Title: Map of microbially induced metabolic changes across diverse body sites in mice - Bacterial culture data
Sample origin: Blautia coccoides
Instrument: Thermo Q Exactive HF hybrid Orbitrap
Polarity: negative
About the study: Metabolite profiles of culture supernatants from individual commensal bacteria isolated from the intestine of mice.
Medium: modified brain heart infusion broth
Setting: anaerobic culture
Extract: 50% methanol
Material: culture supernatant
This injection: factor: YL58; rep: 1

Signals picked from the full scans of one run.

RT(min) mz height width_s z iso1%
5.48 182.810 1.8e4 7 - -
5.48 344.145 1.4e4 4 - -
5.49 274.056 9.8e4 6 1 9
5.49 305.080 6.4e4 4 1 11
5.49 204.790 2.2e4 4 - -
5.49 328.150 1.9e4 5 - -
5.49 148.904 1.4e4 6 - -
5.49 208.786 1.3e4 4 - -
5.49 146.906 1.2e4 5 - -
5.49 443.140 1.0e4 4 - -
5.50 171.029 2.5e4 7 - -
5.52 160.841 7.4e4 8 - -
5.52 162.838 6.5e4 8 - -
5.52 265.043 3.8e4 5 - -
5.52 287.123 3.7e4 6 1 12
5.52 140.985 2.6e4 73 - -
5.52 208.027 2.5e4 7 - -
5.52 290.102 2.0e4 7 - -
5.52 369.176 2.0e4 5 - -
5.52 189.040 1.8e4 5 - -
5.52 164.835 1.7e4 9 - -
5.53 271.129 1.2e4 5 - -
5.53 277.154 1.2e4 3 - -
5.54 139.984 7.6e4 5 - -
5.54 260.022 1.6e4 4 - -
5.54 184.108 1.5e4 5 - -
5.55 171.040 3.6e4 12 - -
5.55 183.847 3.1e4 11 - -
5.55 270.145 2.3e4 7 - -
5.55 185.844 1.9e4 11 - -
5.57 243.134 2.8e4 9 - -
5.57 269.038 2.5e4 6 - -
5.57 324.080 2.5e4 5 - -
5.57 526.232 2.2e4 5 1 28
5.57 388.171 1.9e4 4 - -
5.57 566.281 1.8e4 4 - -
5.57 385.150 1.6e4 5 - -
5.57 443.192 1.2e4 4 - -
5.57 356.145 1.2e4 7 - -
5.58 196.072 8.7e4 5 1 8
5.58 503.213 2.0e4 4 1 32
5.58 260.087 1.8e4 5 - -
5.58 125.035 1.2e4 5 - -
5.58 304.114 1.1e4 5 - -
5.59 282.069 3.6e4 5 - -
5.59 250.059 2.5e4 5 - -
5.59 194.996 1.6e4 5 - -
5.59 113.035 1.3e4 5 - -
5.59 264.071 1.1e4 35 - -
5.60 299.098 2.0e4 5 - -
5.60 441.233 1.6e4 5 - -
5.60 375.139 1.4e4 17 - -
5.60 427.254 1.1e4 6 - -
5.60 288.119 1.1e4 5 - -
5.62 291.097 1.4e4 9 - -
5.62 329.134 1.0e4 5 - -
5.63 392.142 4.1e4 5 1 14
5.63 82.946 1.8e4 3 - -
5.63 185.949 1.7e4 13 - -
5.64 128.932 8.3e4 5 - -
5.64 259.092 3.9e4 6 - -
5.64 84.943 1.3e4 4 - -
5.64 92.928 1.2e4 35 - -
5.64 130.929 1.1e4 5 - -
5.64 453.197 1.1e4 5 - -
5.65 342.165 8.3e4 5 1 17
5.65 227.078 4.0e4 5 - -
5.65 174.022 1.2e4 17 - -
5.65 609.286 1.2e4 4 - -
5.65 306.106 1.0e4 4 - -
5.67 112.040 2.9e4 6 - -
5.67 148.938 1.1e4 50 - -
5.67 307.059 1.1e4 3 - -
5.67 258.004 1.1e4 6 - -
5.68 227.049 3.8e4 5 - -
5.68 188.056 3.1e4 5 - -
5.68 453.208 3.0e4 5 1 16
5.68 368.192 2.8e4 5 - -
5.68 414.198 2.4e4 4 - -
5.68 263.102 2.4e4 5 - -
5.68 404.169 2.1e4 5 - -
5.69 425.202 5.3e4 5 1 18
5.69 376.150 3.4e4 5 - -
5.69 425.239 2.2e4 5 - -
5.69 273.144 1.1e4 12 - -
5.70 173.056 5.2e4 7 - -
5.70 257.113 2.3e4 5 - -
5.70 196.921 1.2e4 53 - -
5.72 328.150 8.8e4 5 1 15
5.72 332.124 8.5e4 5 - -
5.72 275.069 1.1e4 5 - -
5.73 159.866 1.2e4 31 - -
5.74 156.877 1.1e4 31 - -
5.74 159.040 1.1e4 12 - -
5.76 217.047 8.1e4 16 1 6
5.76 166.054 6.7e4 63 - -
5.76 98.972 3.4e4 40 - -
5.76 112.051 2.9e4 5 - -
5.76 146.982 1.6e4 35 - -
5.77 194.923 7.3e4 60 - -
5.77 227.076 6.6e4 12 - -
5.77 331.103 5.6e4 47 1 22
5.77 271.102 5.3e4 20 1 10
5.77 320.074 5.2e4 67 1 10
5.77 157.870 3.6e4 27 - -
5.77 284.098 3.4e4 67 - -
5.77 182.873 3.2e4 27 - -
5.77 162.067 2.7e4 38 - -
5.77 152.057 1.9e4 9 - -
5.77 204.050 1.7e4 6 - -
5.77 101.980 1.7e4 30 - -
5.77 308.983 1.5e4 17 - -
5.77 225.012 1.5e4 5 - -
5.77 262.910 1.3e4 53 - -
5.77 432.028 1.1e4 43 - -
5.77 124.062 1.1e4 8 - -
5.78 305.098 6.2e4 7 1 12
5.78 260.915 3.6e4 51 - -
5.78 113.035 3.4e4 6 - -
5.78 310.113 1.4e4 7 - -
5.78 388.062 1.3e4 31 - -
5.78 220.082 1.2e4 8 - -
5.78 179.879 1.2e4 23 - -
5.78 279.064 1.1e4 5 - -
5.79 427.218 3.2e4 5 1 25
5.79 362.134 2.3e4 4 - -
5.79 256.058 1.8e4 8 - -
5.79 254.012 1.2e4 5 - -
5.79 374.210 1.1e4 7 - -
5.81 297.142 2.8e4 5 - -
5.81 295.140 1.5e4 5 - -
5.81 198.076 1.4e4 7 - -
5.82 261.108 2.6e4 7 - -
5.82 273.108 1.1e4 6 - -
5.83 425.239 7.1e4 5 1 21
5.83 359.084 7.1e4 4 1 15
5.83 438.111 4.1e4 8 1 20
5.83 369.176 3.5e4 5 1 19
5.83 378.163 1.4e4 6 - -
5.83 137.986 1.2e4 8 - -
5.83 468.244 1.2e4 8 - -
5.83 427.071 1.0e4 5 - -
5.84 183.847 1.8e4 6 - -
5.84 158.045 1.3e4 8 - -
5.84 138.859 1.2e4 14 - -
5.84 333.129 1.1e4 12 - -
5.86 136.862 8.8e4 32 - -
5.86 217.082 4.9e4 6 1 8
5.86 189.051 4.2e4 5 - -
5.86 392.142 3.4e4 5 1 14
5.86 328.186 3.4e4 5 1 15
5.86 136.861 3.0e4 14 - -
5.86 376.150 2.7e4 4 - -
5.86 185.949 2.3e4 10 - -
5.86 146.045 2.1e4 5 - -
5.86 404.144 1.7e4 4 - -
5.86 438.147 1.2e4 5 - -
5.86 260.040 1.0e4 8 - -
5.87 227.078 3.1e4 5 - -
5.87 316.096 2.1e4 5 - -
5.87 364.126 2.1e4 5 - -
5.88 87.008 7.4e4 26 - -
5.88 396.137 3.7e4 5 1 18
5.88 350.132 2.7e4 5 - -
5.88 376.222 2.2e4 4 - -
5.88 187.072 2.0e4 7 - -
5.88 338.857 1.5e4 29 - -
5.88 428.074 1.1e4 5 - -
5.89 257.113 9.4e4 6 1 10
5.89 403.160 2.0e4 5 - -
5.89 360.122 1.6e4 4 - -
5.89 326.109 1.5e4 5 - -
5.89 309.080 1.2e4 5 - -
5.89 429.161 1.1e4 5 - -
5.89 277.069 1.1e4 5 - -
5.89 454.160 1.1e4 3 - -
5.91 374.207 5.0e4 25 1 21
5.91 124.001 1.6e4 30 - -
5.91 138.906 1.3e4 23 - -
5.91 126.880 1.0e4 10 - -
5.92 356.145 5.8e4 4 - -
5.92 189.931 3.3e4 31 - -
5.92 94.995 1.1e4 4 - -
5.93 92.920 1.0e4 23 - -
5.94 182.896 2.4e4 23 - -
5.94 634.268 2.1e4 3 - -
5.96 471.259 9.7e4 5 1 28
5.96 295.140 9.3e4 5 1 14
5.96 136.909 3.4e4 24 - -
5.96 185.949 2.8e4 14 - -
5.96 215.066 2.5e4 6 - -
5.96 285.111 2.3e4 4 - -
5.96 439.218 2.2e4 5 1 23
5.96 256.935 1.3e4 25 - -
5.96 144.959 1.2e4 27 - -
5.96 269.130 1.0e4 3 - -
5.97 334.150 7.1e4 6 1 14
5.97 430.028 3.7e4 25 - -
5.97 339.166 2.7e4 5 1 18
5.97 240.910 2.4e4 26 - -
5.97 482.260 1.3e4 6 - -
5.97 250.132 1.0e4 5 - -
5.98 516.181 3.6e4 6 1 27
5.98 145.941 2.2e4 27 - -
5.98 243.097 1.6e4 6 - -
5.98 174.001 1.4e4 14 - -
6.00 362.134 1.7e4 5 - -
6.00 194.990 1.6e4 6 - -
6.00 170.870 1.2e4 20 - -
6.01 180.899 7.8e4 23 - -
6.01 129.019 7.6e4 5 - -
6.01 116.928 7.0e4 17 - -
6.01 235.925 6.3e4 39 - -
6.01 191.931 4.7e4 31 - -
6.01 173.008 4.6e4 5 - -
6.01 463.179 3.5e4 5 1 25
6.01 314.134 2.7e4 5 - -
6.01 85.029 2.4e4 5 - -
6.01 228.062 2.2e4 5 - -
6.01 498.015 1.3e4 23 - -
6.01 296.124 1.0e4 9 - -
6.02 327.129 9.3e4 5 1 14
6.02 229.118 5.2e4 6 1 8
6.02 336.857 4.4e4 19 - -
6.02 231.043 3.7e4 5 - -
6.02 465.158 2.9e4 5 - -
6.02 296.064 1.6e4 23 - -
6.03 129.016 2.5e4 18 - -
6.03 277.154 1.8e4 5 - -
6.05 104.035 2.1e4 5 - -
6.05 186.113 1.9e4 11 - -
6.05 493.262 1.6e4 5 - -
6.05 404.144 1.2e4 4 - -
6.05 475.215 1.2e4 12 - -
6.05 360.122 1.0e4 5 - -
6.05 404.844 1.0e4 21 - -
6.06 147.941 2.0e4 26 - -
6.06 387.285 1.3e4 3 - -
6.06 259.056 1.2e4 8 - -
6.07 314.207 8.2e4 5 1 13
6.07 355.161 4.5e4 5 1 16
6.07 253.082 2.3e4 13 1 13
6.07 147.938 2.1e4 24 - -
6.07 454.194 1.6e4 4 - -
6.07 259.129 1.3e4 12 - -
6.08 144.943 6.4e4 26 - -
6.08 491.153 6.3e4 4 1 26
6.08 163.060 4.7e4 106 - -
6.08 360.195 4.2e4 5 1 15
6.08 553.122 3.1e4 5 1 26
6.08 543.166 2.9e4 6 1 28
6.08 559.140 2.2e4 4 - -
6.08 621.109 1.2e4 4 - -
6.10 327.063 2.4e4 4 - -
6.10 468.244 1.3e4 4 - -
6.10 334.137 1.2e4 4 - -
6.11 311.100 3.7e4 4 1 13
6.11 396.212 2.2e4 4 1 18
6.11 112.962 1.7e4 9 - -
6.11 399.187 1.3e4 5 - -
6.11 394.100 1.1e4 5 - -
6.12 369.176 3.9e4 4 1 16
6.12 306.093 2.8e4 16 - -
6.12 378.126 2.5e4 6 - -
6.12 201.037 1.6e4 17 - -
6.12 172.985 1.6e4 12 - -
6.13 414.064 3.7e4 20 - -
6.13 388.117 1.8e4 4 - -
6.13 362.134 1.5e4 4 - -
6.13 100.953 1.2e4 24 - -
6.13 392.217 1.2e4 4 - -
6.15 188.932 9.8e4 28 - -
6.15 150.055 4.0e4 12 - -
6.15 229.045 2.7e4 4 - -
6.15 274.888 2.1e4 18 - -
6.15 341.226 2.0e4 13 - -
6.15 123.911 1.8e4 9 - -
6.15 571.272 1.7e4 4 - -
6.15 98.906 1.5e4 18 - -
6.15 118.930 1.3e4 11 - -
6.15 166.050 1.2e4 18 - -
6.16 84.990 7.7e4 42 - -
6.16 242.077 1.6e4 8 - -
6.17 228.062 1.8e4 6 - -
6.17 426.836 1.4e4 14 - -
6.17 408.210 1.2e4 17 - -
6.18 215.139 9.0e4 4 1 8
6.18 459.154 5.0e4 4 1 19
6.18 352.161 2.1e4 4 - -
6.18 391.172 1.7e4 4 - -
6.19 481.135 1.5e4 4 - -
6.21 84.990 8.7e4 3 - -
6.21 113.007 5.3e4 5 - -
6.21 282.083 2.6e4 5 - -
6.21 283.126 1.4e4 6 - -
6.22 112.963 8.0e4 4 - -
6.22 253.043 5.8e4 6 1 9
6.22 396.137 2.5e4 5 - -
6.22 261.126 2.1e4 5 - -
6.22 273.071 1.9e4 6 - -
6.23 283.119 4.3e4 4 1 14
6.23 267.091 3.0e4 5 - -
6.23 363.113 2.1e4 6 - -
6.23 482.051 2.0e4 19 - -
6.23 350.132 1.6e4 4 - -
6.23 321.030 1.5e4 5 - -
6.23 395.892 1.5e4 5 - -
6.23 146.908 1.5e4 26 - -
6.23 399.259 1.1e4 5 - -
6.23 303.061 1.0e4 5 - -
6.25 342.875 6.3e4 18 - -
6.25 151.996 3.4e4 32 - -
6.25 112.974 1.7e4 3 - -
6.25 308.959 1.1e4 11 - -
6.25 293.149 1.1e4 3 - -
6.26 84.990 9.6e4 5 - -
6.26 123.911 3.3e4 6 - -
6.26 299.918 2.7e4 68 - -
6.26 634.322 2.2e4 7 1 41
6.26 259.918 1.4e4 19 - -
6.26 243.061 1.3e4 5 - -
6.26 562.811 1.1e4 14 - -
6.27 543.166 1.3e4 6 - -
6.28 113.007 3.8e4 5 - -
6.28 190.842 1.3e4 9 - -
6.29 121.913 9.6e4 11 - -
6.29 112.995 3.2e4 7 - -
6.29 425.202 1.4e4 6 - -
6.29 400.086 1.3e4 14 - -
6.29 165.902 1.2e4 13 - -
6.29 362.134 1.0e4 3 - -
6.31 546.837 3.7e4 8 - -
6.31 358.179 3.3e4 22 1 20
6.31 314.134 3.1e4 5 - -
6.31 112.975 2.9e4 4 - -
6.31 394.194 2.8e4 24 - -
6.31 224.998 2.7e4 28 - -
6.31 256.919 1.9e4 31 - -
6.31 367.905 1.7e4 25 - -
6.31 249.033 1.6e4 4 - -
6.31 462.181 1.4e4 14 - -
6.31 194.891 1.3e4 14 - -
6.31 464.876 1.2e4 15 - -
6.31 382.121 1.0e4 3 - -
6.32 112.993 3.2e4 12 - -
6.32 129.975 3.1e4 32 - -
6.32 324.906 2.3e4 25 - -
6.32 423.944 1.5e4 8 - -
6.32 376.946 1.2e4 12 - -
6.32 92.007 1.1e4 80 - -
6.33 356.006 4.9e4 3 - -
6.33 392.894 2.8e4 25 - -
6.33 344.217 1.5e4 5 - -
6.33 330.898 1.1e4 26 - -
6.33 220.964 1.0e4 26 - -
6.34 180.927 1.9e4 14 - -
6.34 219.983 1.3e4 24 - -
6.34 179.879 1.3e4 14 - -
6.34 460.881 1.0e4 22 - -
6.35 152.977 1.4e4 28 - -
6.35 398.884 1.3e4 4 - -
6.35 491.931 1.2e4 11 - -
6.36 530.863 8.4e4 17 1 9
6.36 292.985 4.0e4 25 - -
6.36 546.837 3.9e4 17 - -
6.36 420.072 3.7e4 25 - -
6.36 360.972 3.0e4 23 - -
6.36 510.879 2.5e4 21 - -
6.36 428.959 2.4e4 15 - -
6.36 235.119 2.4e4 4 - -
6.36 402.911 2.3e4 21 - -
6.36 234.100 2.1e4 5 - -
6.36 578.866 1.9e4 10 - -
6.36 602.052 1.6e4 23 - -
6.36 496.947 1.6e4 11 - -
6.36 100.933 1.4e4 8 - -
6.36 300.119 1.3e4 3 - -
6.36 424.935 1.3e4 6 - -
6.36 662.827 1.2e4 14 - -
6.36 674.854 1.2e4 11 - -
6.36 435.892 1.2e4 20 - -
6.36 529.135 1.1e4 4 - -
6.36 748.830 1.1e4 6 - -
6.37 598.850 6.6e4 14 1 8
6.37 557.257 5.1e4 7 - -
6.37 666.838 3.8e4 12 - -
6.37 422.936 3.2e4 6 - -
6.37 732.856 2.6e4 4 - -
6.37 331.001 2.5e4 8 - -
6.37 625.244 2.2e4 7 1 41
6.37 664.869 2.1e4 11 - -
6.37 734.824 1.6e4 8 - -
6.37 108.006 1.1e4 11 - -
6.37 693.231 1.1e4 5 - -
6.37 332.999 1.1e4 6 - -
6.37 512.920 1.0e4 6 - -
6.38 182.976 4.4e4 21 - -
6.38 698.863 2.3e4 8 - -
6.38 690.876 1.7e4 6 - -
6.38 690.828 1.2e4 17 - -
